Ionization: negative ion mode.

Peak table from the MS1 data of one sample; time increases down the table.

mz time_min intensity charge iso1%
117.930 11.70 3.2e1 - -
406.272 11.70 7.5e0 - -
205.845 11.71 9.1e0 - -
141.869 11.72 1.2e1 - -
134.898 11.73 2.7e1 - -
199.810 11.73 1.2e1 - -
405.275 11.75 2.0e1 - -
172.834 11.75 1.9e1 - -
113.934 11.75 4.1e0 - -
101.936 11.75 1.1e1 - -
170.837 11.76 2.3e1 - -
102.947 11.77 1.8e1 - -
141.872 11.77 1.1e1 - -
134.987 11.77 9.5e0 - -
112.987 11.77 9.1e0 - -
187.852 11.77 7.6e0 - -
159.875 11.78 1.5e1 - -
206.977 11.78 1.3e1 - -
311.169 11.78 9.5e0 - -
199.807 11.79 1.7e1 - -
136.896 11.79 1.0e1 - -
137.013 11.80 3.2e1 - -
162.842 11.80 2.2e1 - -
199.854 11.80 1.4e1 - -
173.872 11.80 1.0e1 - -
183.022 11.81 8.1e0 - -
184.861 11.81 6.1e0 - -
134.894 11.81 2.7e1 - -
178.978 11.81 1.1e1 - -
210.829 11.85 3.0e0 - -
161.877 11.86 1.3e1 - -
103.921 11.86 9.1e0 - -
127.874 11.86 1.7e1 - -
155.870 11.86 9.1e0 - -
293.187 11.86 4.5e0 - -
114.938 11.87 1.4e1 - -
135.899 11.87 1.1e1 - -
144.925 11.87 9.8e0 - -
179.842 11.87 6.5e0 - -
160.845 11.89 3.2e1 - -
123.904 11.89 1.0e1 - -
125.929 11.90 2.1e1 - -
159.878 11.90 1.1e1 - -
138.878 11.90 5.1e0 - -
118.993 11.91 7.9e0 - -
197.812 11.92 2.6e1 - -
168.835 11.92 1.6e1 - -
161.869 11.92 1.6e1 - -
311.176 11.92 1.5e1 - -
141.869 11.92 1.0e1 - -
177.847 11.92 3.0e0 - -
135.904 11.93 1.1e1 - -
425.106 11.93 4.1e0 - -
199.813 11.94 1.7e1 - -
134.990 11.94 1.4e1 - -
122.893 11.94 6.1e0 - -
173.877 11.96 9.1e0 - -
160.846 11.98 2.6e1 - -
155.874 11.98 4.1e0 - -
172.833 12.00 2.1e1 - -
162.987 12.00 1.4e1 - -
100.933 12.01 3.3e1 - -
183.020 12.01 1.1e1 - -
128.933 12.01 5.1e0 - -
174.828 12.02 9.1e0 - -
180.860 12.02 8.1e0 - -
485.284 12.02 1.5e1 - -
187.982 12.02 9.1e0 - -
270.882 12.02 6.1e0 - -
170.840 12.04 1.9e1 - -
118.902 12.04 4.1e0 - -
168.840 12.05 1.8e1 - -
249.150 12.05 3.0e0 - -
125.878 12.06 3.2e1 - -
162.839 12.06 2.2e1 - -
151.878 12.06 7.1e0 - -
311.168 12.07 2.1e1 - -
145.931 12.07 1.1e1 - -
325.209 12.08 7.1e0 - -
134.990 12.08 6.9e0 - -
100.931 12.08 2.4e1 - -
118.929 12.08 1.1e1 - -
170.837 12.11 2.4e1 - -
143.863 12.11 5.4e0 - -
125.874 12.12 2.3e1 - -
187.851 12.13 8.1e0 - -
152.907 12.13 3.0e0 - -
272.793 12.14 6.9e0 - -
104.929 12.14 5.1e0 - -
205.845 12.16 8.1e0 - -
159.872 12.17 1.0e1 - -
486.284 12.17 7.1e0 - -
195.815 12.19 2.3e1 - -
128.927 12.19 5.1e0 - -
485.291 12.20 2.1e1 - -
103.922 12.20 6.1e0 - -
173.867 12.20 6.1e0 - -
187.850 12.20 5.7e0 - -
311.172 12.21 2.1e1 - -
206.975 12.21 1.5e1 - -
162.985 12.21 1.2e1 - -
101.939 12.21 1.1e1 - -
153.876 12.21 5.1e0 - -
102.950 12.22 1.9e1 - -
168.839 12.22 1.8e1 - -
172.837 12.23 2.5e1 - -
162.843 12.24 2.9e1 - -
125.928 12.24 2.1e1 - -
241.796 12.24 3.0e0 - -
118.900 12.24 3.0e0 - -
195.813 12.29 2.2e1 - -
114.937 12.29 1.1e1 - -
153.869 12.29 6.4e0 - -
199.808 12.30 1.5e1 - -
141.870 12.30 1.1e1 - -
265.143 12.30 1.0e1 - -
309.172 12.30 1.0e1 - -
123.902 12.30 7.1e0 - -
713.206 12.30 4.1e0 - -
125.879 12.30 2.3e1 - -
118.932 12.30 7.1e0 - -
117.929 12.31 3.0e1 - -
134.897 12.32 2.6e1 - -
160.846 12.32 2.3e1 - -
172.872 12.33 1.4e1 - -
159.877 12.33 1.4e1 - -
118.938 12.33 9.1e0 - -
205.842 12.33 7.1e0 - -
187.986 12.33 6.1e0 - -
216.859 12.34 6.3e0 - -
325.173 12.34 4.1e0 - -
197.813 12.35 2.5e1 - -
136.893 12.35 2.5e1 - -
127.873 12.35 1.5e1 - -
137.012 12.37 3.2e1 - -
714.564 12.37 3.0e0 - -
241.800 12.37 3.0e0 - -
265.161 12.38 7.5e0 - -
128.934 12.38 5.1e0 - -
713.184 12.40 6.1e0 - -
155.868 12.40 5.1e0 - -
125.933 12.41 1.2e1 - -
134.994 12.41 1.0e1 - -
132.867 12.41 3.0e0 - -
311.175 12.43 4.1e1 - -
125.876 12.43 2.5e1 - -
102.955 12.43 1.2e1 - -
206.820 12.43 5.1e0 - -
170.839 12.44 2.4e1 - -
190.936 12.44 7.1e0 - -
168.987 12.44 4.1e0 - -
134.894 12.45 3.5e1 - -
199.855 12.46 1.6e1 - -
127.870 12.46 1.6e1 - -
174.834 12.46 1.3e1 - -
183.021 12.46 1.2e1 - -
199.805 12.46 1.1e1 - -
159.872 12.46 1.0e1 - -
313.172 12.46 8.1e0 - -
187.855 12.46 7.1e0 - -
206.972 12.47 1.2e1 - -
172.868 12.47 7.6e0 - -
160.847 12.48 2.3e1 - -
353.225 12.48 7.1e0 - -
172.836 12.49 2.4e1 - -
125.876 12.50 3.1e1 - -
164.838 12.51 8.1e0 - -
325.187 12.52 1.0e1 - -
485.291 12.52 3.9e1 - -
136.892 12.52 1.7e1 - -
114.943 12.52 1.3e1 - -
102.949 12.52 1.1e1 - -
103.924 12.52 9.1e0 - -
191.858 12.52 4.1e0 - -
145.930 12.53 9.1e0 - -
155.869 12.53 6.1e0 - -
707.544 12.53 6.1e0 - -
174.871 12.54 9.1e0 - -
184.867 12.54 7.1e0 - -
187.854 12.54 5.6e0 - -
309.182 12.55 9.1e0 - -
206.840 12.55 7.9e0 - -
125.932 12.56 1.4e1 - -
178.864 12.56 4.7e0 - -
172.833 12.57 2.7e1 - -
102.936 12.57 9.2e0 - -
141.871 12.57 8.1e0 - -
195.813 12.57 2.5e1 - -
405.276 12.57 1.9e1 - -
197.814 12.58 2.8e1 - -
174.830 12.58 1.3e1 - -
187.869 12.58 4.1e0 - -
125.877 12.60 2.0e1 - -
114.937 12.60 1.5e1 - -
103.926 12.60 9.8e0 - -
100.933 12.61 3.7e1 - -
339.204 12.61 9.1e0 - -
162.987 12.62 9.1e0 - -
134.896 12.63 3.5e1 - -
137.010 12.63 3.1e1 - -
